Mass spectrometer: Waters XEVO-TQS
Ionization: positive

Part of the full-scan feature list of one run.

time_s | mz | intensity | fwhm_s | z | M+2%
388 | 113.777 | 9.4e7 | 42 | - | -
388 | 113.714 | 9.3e7 | 42 | - | -
388 | 415.375 | 8.4e7 | 10 | - | -
388 | 114.344 | 8.4e7 | 42 | - | -
388 | 113.588 | 6.2e7 | 42 | - | -
388 | 114.407 | 5.8e7 | 20 | - | -
390 | 413.547 | 1.3e8 | 14 | - | -
390 | 413.106 | 1.3e8 | 14 | - | -
390 | 413.232 | 1.2e8 | 14 | - | -
390 | 413.169 | 1.2e8 | 14 | - | -
390 | 413.043 | 1.2e8 | 14 | - | -
390 | 413.295 | 1.2e8 | 14 | - | -
390 | 412.917 | 1.2e8 | 14 | - | -
390 | 412.854 | 1.2e8 | 14 | - | -
390 | 413.358 | 1.1e8 | 14 | - | -
390 | 412.791 | 1.1e8 | 14 | - | -
390 | 412.728 | 1.0e8 | 14 | - | -
390 | 413.484 | 1.0e8 | 14 | - | -
390 | 413.421 | 1.0e8 | 14 | - | -
390 | 412.665 | 9.3e7 | 14 | - | -
392 | 412.980 | 1.2e8 | 14 | - | -
392 | 412.602 | 6.8e7 | 14 | - | -
394 | 332.182 | 1.3e8 | 38 | - | -
394 | 332.497 | 1.3e8 | 38 | - | -
394 | 332.434 | 1.3e8 | 38 | - | -
394 | 332.371 | 1.3e8 | 38 | - | -
394 | 332.056 | 1.3e8 | 38 | - | -
394 | 332.119 | 1.3e8 | 38 | - | -
394 | 332.308 | 1.3e8 | 38 | - | -
394 | 332.245 | 1.3e8 | 38 | - | -
394 | 262.977 | 1.1e8 | 14 | - | -
394 | 262.914 | 1.1e8 | 14 | - | -
396 | 332.560 | 1.3e8 | 38 | - | -
396 | 331.930 | 1.3e8 | 38 | - | -
396 | 331.993 | 1.3e8 | 38 | - | -
396 | 263.166 | 1.2e8 | 14 | - | -
396 | 263.040 | 1.1e8 | 14 | - | -
396 | 263.229 | 1.1e8 | 14 | - | -
396 | 263.103 | 1.1e8 | 14 | - | -
396 | 263.292 | 1.1e8 | 14 | - | -
396 | 262.851 | 1.1e8 | 14 | - | -
396 | 263.355 | 9.9e7 | 16 | - | -
396 | 262.788 | 9.9e7 | 16 | - | -
396 | 262.725 | 9.7e7 | 16 | - | -
396 | 263.418 | 8.7e7 | 14 | - | -
396 | 262.662 | 8.6e7 | 14 | - | -
396 | 262.599 | 7.5e7 | 14 | - | -
396 | 263.481 | 6.6e7 | 14 | - | -
398 | 331.867 | 1.3e8 | 34 | - | -
400 | 332.623 | 1.3e8 | 36 | 2 | -
400 | 360.732 | 9.6e7 | 26 | - | -
400 | 359.787 | 8.2e7 | 26 | - | -
402 | 332.686 | 1.3e8 | 34 | 2 | -
402 | 332.749 | 1.2e8 | 28 | - | -
402 | 332.875 | 9.3e7 | 26 | - | -
402 | 333.253 | 8.8e7 | 26 | 2 | -
402 | 333.442 | 8.8e7 | 28 | - | -
402 | 331.740 | 8.5e7 | 28 | - | -
402 | 333.505 | 8.4e7 | 28 | - | -
402 | 333.001 | 8.3e7 | 26 | - | -
402 | 333.064 | 8.2e7 | 26 | - | -
402 | 333.568 | 7.4e7 | 28 | - | -
404 | 281.255 | 1.3e8 | 82 | - | -
404 | 281.192 | 1.3e8 | 82 | - | -
404 | 281.129 | 1.3e8 | 80 | - | -
404 | 281.066 | 1.3e8 | 82 | - | -
404 | 281.003 | 1.3e8 | 82 | - | -
404 | 280.940 | 1.3e8 | 80 | - | -
404 | 280.877 | 1.3e8 | 80 | - | -
404 | 360.480 | 1.3e8 | 30 | 2 | -
404 | 360.039 | 1.3e8 | 28 | - | -
404 | 331.803 | 1.3e8 | 30 | - | -
404 | 360.606 | 1.3e8 | 28 | 2 | -
404 | 332.938 | 8.6e7 | 26 | - | -
406 | 281.318 | 1.3e8 | 80 | - | -
406 | 280.814 | 1.3e8 | 80 | - | -
406 | 360.543 | 1.3e8 | 30 | 2 | -
406 | 360.417 | 1.3e8 | 30 | 2 | -
406 | 360.102 | 1.3e8 | 30 | - | -
406 | 360.354 | 1.3e8 | 30 | 2 | -
406 | 360.291 | 1.3e8 | 30 | 2 | -
406 | 360.228 | 1.3e8 | 30 | - | -
406 | 360.165 | 1.3e8 | 30 | - | -
406 | 359.976 | 1.3e8 | 28 | - | -
406 | 359.913 | 1.3e8 | 26 | - | -
406 | 360.669 | 1.2e8 | 26 | 2 | -
406 | 359.850 | 1.2e8 | 26 | - | -
406 | 332.812 | 9.9e7 | 26 | - | -
406 | 333.379 | 9.0e7 | 26 | - | -
406 | 333.316 | 8.8e7 | 26 | 2 | -
406 | 333.631 | 6.6e7 | 26 | - | -
406 | 191.121 | 6.5e7 | 14 | - | -
406 | 191.058 | 6.2e7 | 12 | - | -
406 | 190.932 | 6.2e7 | 12 | - | -
406 | 191.184 | 6.1e7 | 14 | - | -
406 | 191.310 | 5.9e7 | 14 | - | -
406 | 221.187 | 5.9e7 | 24 | - | -
406 | 190.995 | 5.9e7 | 14 | 2 | -
406 | 190.869 | 5.9e7 | 14 | - | -
406 | 191.247 | 5.8e7 | 14 | - | -
